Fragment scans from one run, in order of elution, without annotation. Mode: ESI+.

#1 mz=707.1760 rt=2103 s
707.1669,1000 | 361.0371,226 | 372.1120,208 | 355.0679,170 | 432.0801,156 | 226.9557,152 | 297.0762,145 | 332.2775,134 | 294.9381,127 | 357.0595,124
370.2934,124 | 449.1257,124 | 227.9451,120 | 226.0686,117

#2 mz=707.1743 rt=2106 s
707.1737,1000 | 226.9516,460 | 358.0656,214 | 282.0613,173 | 296.9887,161 | 357.0720,157 | 429.0972,153 | 283.0043,149 | 592.2575,141 | 704.3794,141
365.1303,137 | 472.8916,137 | 156.1386,129 | 223.0653,129

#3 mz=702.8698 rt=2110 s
226.9524,1000 | 356.0703,388 | 294.9336,286 | 362.9220,286 | 372.1051,253 | 158.9665,245 | 223.0630,229 | 429.0876,221 | 355.0727,216 | 371.1001,197
430.0802,170 | 299.0575,164 | 373.1062,148 | 301.0584,137

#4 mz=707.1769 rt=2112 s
707.1725,1000 | 355.0749,175 | 226.9523,169 | 356.0514,151 | 357.0662,142 | 361.0315,121 | 378.9471,121 | 394.2292,121 | 372.1040,112 | 226.0584,107
297.0717,104 | 283.0490,101 | 300.0900,101 | 223.0626,98

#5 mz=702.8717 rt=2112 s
226.9523,1000 | 355.0703,522 | 294.9387,314 | 223.0642,298 | 356.0749,216 | 371.1006,208 | 158.9693,182 | 184.0738,162 | 225.0455,162 | 341.0202,152
362.9321,149 | 299.0609,146 | 431.0857,146 | 430.9117,144

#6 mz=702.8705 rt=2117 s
226.9503,1000 | 294.9438,329 | 355.0705,248 | 362.9317,211 | 357.0681,206 | 371.1099,206 | 431.1045,201 | 158.9622,199 | 429.0956,192 | 356.0623,170
430.9246,150 | 299.0637,133 | 445.1213,130 | 359.0334,123

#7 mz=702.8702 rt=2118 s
226.9514,1000 | 355.0709,308 | 429.0904,286 | 294.9402,224 | 362.9328,187 | 371.1044,187 | 297.0864,185 | 158.9588,177 | 356.0736,167 | 699.3688,138
430.0840,135 | 281.0508,128 | 299.0615,128 | 700.3805,118

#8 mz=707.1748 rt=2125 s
707.1722,1000 | 226.9532,569 | 355.0748,244 | 223.0602,221 | 158.9650,202 | 169.0979,191 | 243.0877,156 | 539.3804,141 | 300.0590,137 | 207.0242,134
641.4678,134 | 539.2111,126 | 301.0536,118 | 360.0316,118

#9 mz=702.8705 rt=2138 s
226.9523,1000 | 294.9380,270 | 158.9667,227 | 223.0662,217 | 359.0288,136 | 371.1020,119 | 268.9855,112 | 429.0926,110 | 362.9196,107 | 355.0736,103
209.1505,100 | 239.9678,100 | 149.0456,95 | 300.0587,95

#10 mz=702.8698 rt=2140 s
226.9514,1000 | 158.9650,373 | 355.0726,345 | 223.0654,288 | 356.0681,231 | 294.9367,217 | 281.0488,142 | 224.0678,137 | 362.9311,134 | 374.1250,114
429.0874,111 | 207.0314,108 | 499.9043,103 | 227.9680,100

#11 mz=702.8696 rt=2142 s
226.9507,1000 | 158.9625,369 | 294.9419,247 | 355.0661,211 | 362.9294,167 | 357.0858,155 | 299.0678,134 | 221.0831,121 | 371.1057,113 | 430.9243,93
281.0428,88 | 295.0996,88 | 300.0656,88 | 343.2471,88

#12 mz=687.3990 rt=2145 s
687.3947,1000 | 395.2791,291 | 315.1086,193 | 333.1165,138 | 541.3382,130 | 503.2553,121 | 226.9532,118 | 539.4765,109 | 542.3591,104 | 475.8037,98
542.3128,95 | 425.3051,92 | 208.0183,89 | 169.0433,86

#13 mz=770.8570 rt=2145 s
226.9517,1000 | 294.9358,341 | 362.9277,247 | 430.9208,209 | 195.0015,201 | 158.9664,150 | 237.8427,126 | 240.9764,107 | 176.9928,105 | 228.9619,89
264.1650,89 | 227.9636,86 | 368.8600,86 | 237.1468,83

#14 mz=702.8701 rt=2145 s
226.9525,1000 | 158.9660,557 | 294.9426,323 | 355.0742,240 | 430.9247,179 | 223.0648,173 | 429.0879,155 | 372.1174,150 | 359.0374,141 | 341.0128,135
299.0681,120 | 297.0952,111 | 90.9795,109 | 266.8751,109

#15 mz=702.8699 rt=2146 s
226.9527,1000 | 355.0665,500 | 158.9663,368 | 294.9416,233 | 362.9244,182 | 281.0544,132 | 223.0626,114 | 250.1542,114 | 341.0173,101 | 294.2115,98
356.0849,98 | 372.0968,95 | 296.9855,90 | 699.4101,90

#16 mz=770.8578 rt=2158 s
226.9521,1000 | 362.9285,341 | 294.9402,168 | 430.9185,157 | 158.9625,154 | 431.9360,92 | 355.0750,86 | 364.9345,81 | 566.8652,81 | 295.9417,78
299.0045,78 | 227.9540,76 | 768.3030,76 | 129.9907,73

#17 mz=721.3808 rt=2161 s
525.2244,1000 | 721.3821,283 | 133.0823,123 | 158.9653,109 | 251.0500,101 | 527.2429,93 | 719.4274,91 | 226.9527,85 | 365.0980,75 | 362.9079,73
131.0726,69 | 216.1006,69 | 292.2216,69 | 246.0614,67

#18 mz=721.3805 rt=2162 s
525.2310,1000 | 721.3818,349 | 526.2217,229 | 526.2548,207 | 265.1748,101 | 228.9589,92 | 121.0675,89 | 411.2560,89 | 265.9626,87 | 404.8980,87
133.0905,84 | 175.0317,84 | 227.9546,84 | 294.9422,84

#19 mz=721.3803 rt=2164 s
525.2325,1000 | 721.3726,777 | 526.2382,431 | 527.2360,164 | 253.0580,108 | 543.2456,100 | 216.1160,91 | 251.0397,86 | 291.2304,86 | 266.0898,78
406.9672,78 | 247.2088,76 | 429.2580,76 | 243.9384,74

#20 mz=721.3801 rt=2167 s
525.2296,1000 | 721.3829,396 | 526.2335,364 | 226.9523,330 | 522.4150,96 | 515.3680,93 | 133.0848,90 | 378.8847,88 | 196.0580,85 | 284.1437,85
169.0537,82 | 177.1173,77 | 243.9277,77 | 404.9502,77

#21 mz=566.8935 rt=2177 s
158.9631,1000 | 226.9508,860 | 565.2766,159 | 227.9542,146 | 367.2603,113 | 226.8563,110 | 307.1679,93 | 227.2023,88 | 131.0179,82 | 281.2999,82
115.0798,77 | 128.9494,77 | 176.9556,74 | 294.9368,71

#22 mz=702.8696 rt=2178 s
226.9516,1000 | 294.9431,281 | 158.9631,268 | 362.9217,95 | 184.0788,77 | 355.0697,73 | 431.1065,70 | 341.0007,68 | 228.9528,66 | 156.9277,62
440.3870,62 | 216.9263,61 | 408.3077,59 | 287.1360,55

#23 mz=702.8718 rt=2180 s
226.9518,1000 | 158.9626,342 | 294.9396,282 | 160.9733,158 | 362.9274,143 | 179.0046,88 | 154.9749,85 | 355.0658,81 | 227.9528,79 | 699.8723,79
362.2375,77 | 300.0721,75 | 159.9728,70 | 182.1996,70

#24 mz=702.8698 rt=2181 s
226.9505,1000 | 158.9658,287 | 362.9290,172 | 294.9460,147 | 700.4100,113 | 227.9592,108 | 356.0773,104 | 89.0627,85 | 699.3834,78 | 285.0197,64
412.2855,64 | 208.0012,62 | 315.1000,60 | 363.9401,60

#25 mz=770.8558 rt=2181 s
226.9513,1000 | 362.9268,361 | 294.9398,354 | 195.0092,176 | 158.9651,145 | 430.9163,145 | 227.9584,140 | 295.9374,94 | 363.9476,82 | 226.8237,80
495.2047,77 | 730.8177,77 | 296.9925,75 | 435.8942,75

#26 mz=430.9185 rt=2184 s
158.9636,1000 | 91.9772,106 | 226.9514,106 | 177.1090,103 | 147.1774,97 | 176.9803,92 | 149.0222,72 | 151.0472,72 | 229.1091,70 | 429.1987,70
90.9722,67 | 160.9631,64 | 192.9915,64 | 134.0502,61

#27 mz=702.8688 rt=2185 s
226.9514,1000 | 362.9298,379 | 294.9408,270 | 158.9632,183 | 227.9589,158 | 700.3516,150 | 295.9372,112 | 371.1062,93 | 503.2545,90 | 281.0470,87
207.0209,84 | 229.0221,84 | 315.1165,84 | 223.0550,82

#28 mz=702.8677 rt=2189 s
226.9530,1000 | 158.9615,366 | 294.9432,272 | 362.9250,228 | 228.9662,166 | 699.3902,166 | 227.9561,159 | 159.9675,134 | 700.3996,122 | 430.9116,117
699.4085,117 | 423.2428,83 | 176.9394,81 | 200.9231,76

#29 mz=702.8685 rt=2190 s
226.9500,1000 | 158.9624,227 | 294.9409,177 | 362.9307,157 | 699.4080,108 | 363.9269,78 | 699.3671,64 | 294.8862,55 | 700.4080,55 | 355.0589,53
231.1093,52 | 371.0970,52 | 228.9652,49 | 266.1497,49

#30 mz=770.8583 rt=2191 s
226.9527,1000 | 362.9303,296 | 294.9352,244 | 430.9111,176 | 195.0030,144 | 158.9640,136 | 228.9669,86 | 226.8885,82 | 207.0085,76 | 395.0291,70
566.8925,68 | 638.8866,64 | 364.9827,60 | 293.2520,58

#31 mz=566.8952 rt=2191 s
226.9504,1000 | 158.9640,750 | 294.9367,128 | 293.1430,106 | 359.9904,106 | 193.0573,101 | 430.9137,95 | 349.2832,93 | 227.1948,90 | 295.0023,87
282.2942,84 | 481.2108,79 | 498.9281,76 | 227.9534,74

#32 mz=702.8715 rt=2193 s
226.9517,1000 | 158.9612,407 | 362.9268,335 | 294.9405,235 | 699.3961,168 | 407.2867,126 | 430.9351,117 | 700.3962,96 | 358.0652,90 | 175.1367,84
227.0360,84 | 227.9601,82 | 339.0499,73 | 315.1055,71

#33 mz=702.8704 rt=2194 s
226.9518,1000 | 294.9379,326 | 158.9650,311 | 699.4064,289 | 227.9599,156 | 223.0672,153 | 362.9252,148 | 408.2792,133 | 700.4042,133 | 430.9079,131
315.1118,128 | 296.9344,101 | 701.3480,91 | 227.0426,79

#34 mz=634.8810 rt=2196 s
226.9521,1000 | 158.9652,372 | 294.9428,152 | 362.9241,109 | 133.0820,97 | 286.9982,74 | 153.1281,72 | 427.2566,72 | 195.1037,66 | 302.2061,64
315.9368,64 | 430.9367,64 | 632.4697,64 | 295.0894,62

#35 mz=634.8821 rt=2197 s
226.9530,1000 | 158.9640,258 | 294.9405,250 | 291.2532,146 | 291.2294,120 | 227.9577,114 | 255.2219,114 | 432.2295,77 | 122.0698,73 | 229.0068,69
335.1089,65 | 133.0845,63 | 280.8930,63 | 90.9765,61

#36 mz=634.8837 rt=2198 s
226.9527,1000 | 158.9631,324 | 294.9391,252 | 133.0905,140 | 335.2507,81 | 329.0976,72 | 121.0717,70 | 165.0934,68 | 247.1985,66 | 284.2638,66
339.1780,66 | 362.9252,66 | 303.1502,64 | 363.9414,64

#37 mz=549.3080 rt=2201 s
379.1716,1000 | 380.1738,192 | 233.1120,103 | 381.1829,55

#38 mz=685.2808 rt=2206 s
379.1729,1000 | 549.3014,680 | 380.1743,317 | 550.3052,284 | 467.2290,178 | 385.2285,145 | 535.2212,135 | 233.1106,91 | 325.0394,84 | 337.1077,81
362.9205,81 | 381.3161,81 | 226.9528,79 | 683.2719,79

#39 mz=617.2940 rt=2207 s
379.1708,1000 | 549.3049,492 | 380.1740,176 | 550.3033,130 | 345.2375,115 | 467.2456,115 | 551.3017,83 | 407.1982,77 | 117.0967,75 | 615.4056,75
391.2904,73 | 149.0197,71 | 386.2240,71 | 332.0019,69

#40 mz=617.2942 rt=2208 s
379.1710,1000 | 549.2983,385 | 380.1728,204 | 550.3019,185 | 551.3093,120 | 381.1706,104 | 361.1433,93 | 479.2411,66 | 297.0989,59 | 467.2477,59
234.1166,56 | 196.0044,54 | 351.9623,54 | 490.7859,52

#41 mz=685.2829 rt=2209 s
549.3016,1000 | 379.1714,940 | 550.3082,157 | 683.4365,75 | 226.9483,66 | 513.6606,66 | 479.2368,62 | 386.2559,60 | 467.2315,58 | 468.2409,56
551.2932,56 | 448.9400,55 | 154.0028,53 | 281.0526,53

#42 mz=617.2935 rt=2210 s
379.1711,1000 | 549.3035,486 | 380.1727,310 | 550.3058,120 | 381.1898,91 | 385.2232,82 | 467.2395,65 | 215.0999,55 | 271.1560,47 | 405.3261,47
382.1868,46 | 481.2747,44 | 386.2542,43 | 233.1136,42

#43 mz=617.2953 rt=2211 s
379.1700,1000 | 549.3061,277 | 380.1724,234 | 550.3060,169 | 481.2655,92 | 381.1797,60 | 215.0927,41

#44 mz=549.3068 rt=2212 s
379.1705,1000 | 380.1727,280 | 233.1108,110

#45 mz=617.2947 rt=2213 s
379.1698,1000 | 549.2985,663 | 380.1737,452 | 550.3113,208 | 551.3069,96 | 467.2048,75 | 215.1021,72 | 469.2517,65 | 381.1650,61 | 165.0155,57
165.0878,55 | 362.1834,51 | 345.2440,50 | 419.1429,50

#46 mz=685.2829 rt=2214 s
379.1695,1000 | 549.3029,693 | 550.3016,315 | 380.1733,289 | 467.2336,200 | 535.2261,151 | 468.2454,140 | 469.2309,126 | 385.2357,115 | 571.2932,111
536.2200,91 | 454.2331,87 | 265.9489,80 | 683.4356,78

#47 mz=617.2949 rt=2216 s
379.1727,1000 | 549.3002,466 | 380.1767,247 | 550.3051,152 | 381.1790,110 | 397.1907,64 | 345.2986,47 | 261.0019,45 | 297.1131,44 | 141.1675,42
280.8894,42 | 467.2296,40

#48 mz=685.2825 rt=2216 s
379.1713,1000 | 549.3049,620 | 380.1732,365 | 550.3076,168 | 535.2263,153 | 467.2386,101 | 385.2436,99 | 571.2797,90 | 469.2467,69 | 159.0480,67
381.1823,67 | 551.2944,67 | 547.5829,65 | 212.9767,63

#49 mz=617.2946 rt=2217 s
379.1705,1000 | 549.3011,485 | 380.1747,285 | 550.3073,199 | 381.1765,97 | 226.9518,92 | 467.2460,86 | 419.1679,66 | 421.2151,62 | 104.9923,60
468.2298,57 | 482.2711,53 | 233.1067,52 | 351.1342,50

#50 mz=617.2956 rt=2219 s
379.1690,1000 | 380.1750,223 | 549.3051,198 | 550.3118,107 | 551.3051,93 | 135.0009,71 | 385.2328,71 | 209.0206,69 | 365.1321,69 | 467.2556,65
215.0978,63 | 226.9551,63 | 517.3789,63 | 301.1239,59

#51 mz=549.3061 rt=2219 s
379.1718,1000 | 380.1760,203 | 233.1153,93 | 209.0463,52 | 149.0201,49 | 104.9943,46 | 210.0518,42

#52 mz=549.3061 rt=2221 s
379.1720,1000 | 380.1760,150 | 381.1686,70 | 549.3040,66 | 193.0555,64 | 215.1032,57 | 293.1431,55 | 233.1066,47

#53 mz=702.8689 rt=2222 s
226.9523,1000 | 294.9398,248 | 362.9294,161 | 227.9555,141 | 361.0497,97 | 195.0035,78 | 529.2577,76 | 324.1758,70 | 381.1144,70 | 430.9118,70
221.0805,68 | 185.0248,64 | 158.9631,62 | 204.0887,52

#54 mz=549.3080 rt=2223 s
379.1677,1000 | 380.1759,160 | 345.2343,149 | 351.1397,141 | 193.0584,123 | 209.0453,110 | 215.1013,107 | 224.1344,94 | 109.1026,89 | 194.9975,89
135.1210,86 | 165.0906,86 | 211.0617,86 | 149.0175,84

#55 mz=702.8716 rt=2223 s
226.9501,1000 | 294.9388,359 | 158.9610,229 | 227.9543,159 | 362.9263,151 | 430.9119,151 | 184.0676,84 | 430.0901,74 | 178.1668,72 | 229.0081,70
700.3815,68 | 342.2073,64 | 565.2645,64 | 292.9529,62

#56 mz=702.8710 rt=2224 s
226.9513,1000 | 362.9294,178 | 430.9221,139 | 294.9361,118 | 158.9630,99 | 227.9604,53 | 296.9464,50 | 351.1410,49 | 222.0835,46 | 295.9584,46
363.9268,46 | 136.1146,42 | 315.2812,42 | 391.1832,42

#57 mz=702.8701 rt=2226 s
226.9521,1000 | 362.9284,222 | 430.9194,166 | 158.9620,127 | 294.9429,117 | 296.9372,85 | 242.9319,64 | 90.9778,56 | 359.0073,56 | 325.0430,55
188.0980,51 | 227.9539,50 | 407.2108,50 | 171.1396,48

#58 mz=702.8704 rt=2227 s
226.9520,1000 | 294.9393,461 | 158.9632,371 | 430.9190,253 | 362.9260,175 | 184.0721,130 | 359.0229,82 | 159.9705,76 | 363.2193,76 | 228.9573,69
117.0884,67 | 164.9225,65 | 311.2159,65 | 294.3242,63

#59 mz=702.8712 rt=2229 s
226.9506,1000 | 158.9642,236 | 294.9433,221 | 430.9144,150 | 227.9553,143 | 362.9247,120 | 363.9305,69 | 435.3042,62 | 455.2608,62 | 124.1182,57
229.9624,54 | 252.0298,54 | 569.3314,54 | 195.2119,52

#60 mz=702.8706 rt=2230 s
226.9522,1000 | 362.9283,225 | 227.9563,191 | 294.9392,150 | 430.9064,95 | 158.9653,82 | 159.9656,80 | 267.8222,80 | 439.2115,77 | 171.1557,75
249.1896,75 | 427.2734,70 | 205.0851,68 | 431.9062,66

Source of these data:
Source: Pseudomonas aeruginosa
Mass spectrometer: maXis
Study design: Pseudomonas aeruginosa PAO1 and a phzF2 transposon mutant were profiled by LC-MS/MS to see how the insertion changes specialized metabolite production. Mutant cultures were also supplemented with individual compounds (e.g. phenazines, quorum sensing signals) to test rescue, and the design relates to interkingdom interactions.
Preparation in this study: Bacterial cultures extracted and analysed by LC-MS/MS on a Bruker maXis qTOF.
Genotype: phzF2 transposon insertion mutant
Strain: PAO1 phzF2 transposon mutant
Dataset: Paeruginosa PAO1 - PhzF2 metabolomics
Repository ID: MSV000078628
